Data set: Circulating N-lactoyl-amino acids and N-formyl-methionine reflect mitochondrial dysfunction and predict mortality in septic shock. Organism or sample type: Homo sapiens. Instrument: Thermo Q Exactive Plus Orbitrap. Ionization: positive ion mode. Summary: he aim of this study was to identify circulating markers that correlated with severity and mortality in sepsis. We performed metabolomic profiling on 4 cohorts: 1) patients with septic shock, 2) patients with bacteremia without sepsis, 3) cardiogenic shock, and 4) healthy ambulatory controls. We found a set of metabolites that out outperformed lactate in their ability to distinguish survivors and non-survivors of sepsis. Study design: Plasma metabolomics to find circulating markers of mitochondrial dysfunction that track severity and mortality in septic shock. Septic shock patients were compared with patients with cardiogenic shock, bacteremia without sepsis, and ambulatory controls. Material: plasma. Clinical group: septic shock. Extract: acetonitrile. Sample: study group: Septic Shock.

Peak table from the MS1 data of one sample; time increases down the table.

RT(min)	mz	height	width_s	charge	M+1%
4.53	302.196	1.2e6	10	1	18
4.53	114.055	1.1e6	15	-	-
4.53	534.276	9.1e5	7	1	21
4.53	184.037	8.6e5	5	-	-
4.53	132.066	6.1e5	6	-	-
4.53	295.132	5.0e5	4	-	-
4.53	191.139	3.4e5	5	-	-
4.53	283.140	3.3e5	5	-	-
4.53	154.048	3.0e5	7	-	-
4.53	215.064	2.8e5	6	-	-
4.53	433.071	2.6e5	7	-	-
4.53	190.045	2.5e5	5	-	-
4.53	204.044	2.0e5	5	-	-
4.53	127.087	1.9e5	6	-	-
4.53	384.267	1.9e5	8	-	-
4.53	122.063	1.5e5	11	-	-
4.53	359.124	1.3e5	11	-	-
4.53	189.123	1.2e5	6	-	-
4.53	170.118	1.2e5	5	-	-
4.53	189.073	1.1e5	5	-	-
4.53	398.254	1.1e5	7	-	-
4.53	413.105	1.0e5	7	-	-
4.55	102.055	5.5e5	7	-	-
4.55	508.138	5.0e5	6	1	33
4.55	144.066	4.8e5	8	-	-
4.55	157.061	4.3e5	5	-	-
4.55	85.028	3.3e5	5	-	-
4.55	148.043	2.9e5	5	-	-
4.55	87.026	2.1e5	5	-	-
4.55	102.037	2.0e5	5	-	-
4.55	217.118	1.9e5	5	-	-
4.55	337.147	1.8e5	6	-	-
4.55	154.086	1.8e5	7	-	-
4.55	106.049	1.6e5	5	-	-
4.55	243.139	1.4e5	5	-	-
4.55	151.056	1.4e5	5	-	-
4.55	194.102	1.2e5	8	-	-
4.55	220.151	1.0e5	5	-	-
4.55	174.113	9.3e4	6	-	-
4.55	263.089	9.1e4	6	-	-
4.57	224.114	1.3e6	8	1	12
4.57	351.062	3.8e5	4	-	-
4.57	206.102	1.2e5	8	-	-
4.57	200.128	1.2e5	8	-	-
4.59	551.169	1.5e6	6	1	25
4.59	418.025	1.0e6	12	1	15
4.59	898.149	9.1e5	4	1	31
4.59	519.088	5.7e5	5	-	-
4.59	390.009	4.1e5	5	-	-
4.59	490.249	4.1e5	7	-	-
4.59	742.162	3.7e5	5	-	-
4.59	424.079	2.5e5	5	-	-
4.59	433.999	1.5e5	11	-	-
4.61	126.012	8.6e5	6	-	-
4.61	125.004	8.2e5	7	-	-
4.61	258.024	7.9e5	6	-	-
4.61	876.167	7.8e5	5	-	-
4.61	743.176	6.8e5	8	2	59
4.61	84.081	6.8e5	7	-	-
4.61	227.005	6.3e5	6	-	-
4.61	324.058	6.3e5	6	-	-
4.61	491.114	5.7e5	5	-	-
4.61	167.027	5.1e5	7	-	-
4.61	156.022	5.0e5	6	-	-
4.61	983.239	4.8e5	6	1	68
4.61	118.043	3.7e5	19	-	-
4.61	502.191	3.3e5	11	-	-
4.61	368.048	3.1e5	5	-	-
4.61	120.281	2.8e5	6	-	-
4.61	352.053	2.6e5	6	-	-
4.61	243.065	2.5e5	7	-	-
4.61	485.123	2.2e5	6	-	-
4.61	563.351	2.1e5	7	-	-
4.61	832.175	2.1e5	5	-	-
4.61	112.021	1.9e5	8	-	-
4.61	140.999	1.8e5	7	-	-
4.61	219.075	1.6e5	6	-	-
4.61	463.122	1.5e5	6	-	-
4.61	361.070	1.0e5	8	-	-
4.63	732.185	6.2e5	7	2	73
4.63	211.144	5.4e5	6	-	-
4.63	338.236	5.2e5	5	-	-
4.63	184.528	4.6e5	5	-	-
4.63	191.150	3.6e5	7	-	-
4.63	319.197	3.3e5	5	-	-
4.63	972.247	3.2e5	6	2	139
4.63	668.247	3.2e5	5	-	-
4.63	203.175	2.7e5	5	-	-
4.63	85.088	2.7e5	6	-	-
4.63	156.011	2.5e5	7	-	-
4.63	183.033	2.3e5	7	-	-
4.63	211.028	1.9e5	7	-	-
4.63	446.223	1.5e5	7	-	-
4.63	463.805	1.3e5	7	-	-
4.63	282.179	1.2e5	9	-	-
4.63	210.020	1.0e5	5	-	-
4.65	352.244	1.3e6	5	-	-
4.65	236.162	9.5e5	5	-	-
4.65	273.121	8.6e5	5	-	-
4.65	292.150	5.6e5	6	-	-
4.65	261.181	5.1e5	5	-	-
4.65	222.183	2.4e5	7	-	-
4.65	260.149	1.7e5	5	-	-
4.65	334.159	1.5e5	8	-	-
4.65	256.300	1.4e5	25	-	-
4.67	156.042	1.1e6	8	-	-
4.67	105.104	7.5e5	9	-	-
4.67	328.139	2.4e5	8	-	-
4.67	418.170	2.3e5	6	-	-
4.67	247.202	1.7e5	9	-	-
4.67	212.091	1.7e5	5	-	-
4.69	129.102	1.2e6	6	-	-
4.69	118.128	5.9e5	11	-	-
4.69	281.198	5.5e5	6	2	44
4.69	300.108	4.6e5	7	-	-
4.69	503.615	2.9e5	5	-	-
4.69	310.150	2.9e5	13	-	-
4.69	294.214	2.1e5	7	-	-
4.71	104.072	6.9e5	6	-	-
4.71	104.114	4.0e5	13	-	-
4.71	88.076	3.9e5	9	-	-
4.71	166.107	3.0e5	5	-	-
4.71	386.116	1.9e5	20	-	-
4.71	227.102	1.7e5	13	-	-
4.73	271.075	1.9e6	9	1	8
4.73	132.044	1.2e6	9	-	-
4.73	177.134	1.1e6	7	-	-
4.73	293.056	8.6e5	6	-	-
4.73	329.080	7.9e5	9	-	-
4.73	326.087	7.5e5	11	1	23
4.73	104.118	6.5e5	9	-	-
4.73	419.623	6.3e5	5	2	30
4.73	150.055	5.0e5	11	-	-
4.73	140.016	4.4e5	6	-	-
4.73	207.059	4.2e5	7	-	-
4.73	200.038	4.0e5	7	-	-
4.73	98.096	3.8e5	5	-	-
4.73	343.113	3.6e5	9	-	-
4.73	882.202	2.9e5	5	-	-
4.73	182.027	2.6e5	6	-	-
4.73	860.219	2.0e5	5	-	-
4.73	244.079	2.0e5	6	-	-
4.73	411.049	2.0e5	5	-	-
4.73	364.043	1.4e5	6	-	-
4.73	147.117	1.4e5	13	-	-
4.73	269.059	1.0e5	12	-	-
4.75	348.069	1.5e6	8	1	17
4.75	152.070	1.2e6	6	-	-
4.75	417.161	1.1e6	5	-	-
4.75	351.062	8.5e5	8	1	16
4.75	535.174	7.8e5	5	-	-
4.75	358.113	6.0e5	7	-	-
4.75	119.084	4.1e5	11	-	-
4.75	148.114	3.6e5	9	-	-
4.75	108.044	2.4e5	7	-	-
4.75	705.175	2.2e5	5	-	-
4.75	367.036	1.8e5	5	-	-
4.77	105.104	1.5e6	7	1	10
4.77	396.069	1.4e6	6	1	16
4.77	119.049	1.3e6	7	-	-
4.77	95.049	5.2e5	5	-	-
4.77	251.196	4.8e5	5	-	-
4.77	507.162	4.4e5	6	1	30
4.77	121.065	2.4e5	6	-	-
4.77	172.083	1.8e5	5	-	-
4.77	113.060	1.7e5	9	-	-
4.79	201.160	1.6e6	7	1	13
4.79	134.118	1.5e6	8	1	8
4.79	147.044	9.4e5	6	1	9
4.79	91.054	9.2e5	7	1	9
4.79	241.155	7.4e5	5	-	-
4.79	116.107	5.2e5	9	-	-
4.79	707.190	4.7e5	5	-	-
4.79	118.065	3.5e5	7	-	-
4.79	537.153	3.2e5	8	-	-
4.79	203.053	2.4e5	6	-	-
4.79	246.095	2.1e5	7	-	-
4.79	111.044	1.9e5	15	-	-
4.79	183.078	1.6e5	5	-	-
4.79	446.201	1.6e5	6	-	-
4.79	107.049	1.5e5	9	-	-
4.79	311.074	9.3e4	5	-	-
4.81	490.174	1.9e6	6	1	23
4.81	387.150	1.9e6	8	1	13
4.81	114.066	1.8e6	16	1	6
4.81	196.108	8.4e5	5	-	-
4.81	364.100	7.7e5	6	-	-
4.81	699.162	7.6e5	6	1	34
4.81	160.037	6.7e5	6	-	-
4.81	523.192	5.2e5	5	-	-
4.81	675.164	5.0e5	5	-	-
4.81	255.134	4.4e5	5	-	-
4.81	345.103	4.0e5	9	-	-
4.81	416.166	3.6e5	11	-	-
4.81	219.098	3.4e5	7	-	-
4.81	227.139	3.2e5	5	-	-
4.81	348.129	1.9e5	5	-	-
4.81	318.191	1.9e5	5	-	-
4.81	137.060	1.6e5	7	-	-
4.81	344.117	1.4e5	7	-	-
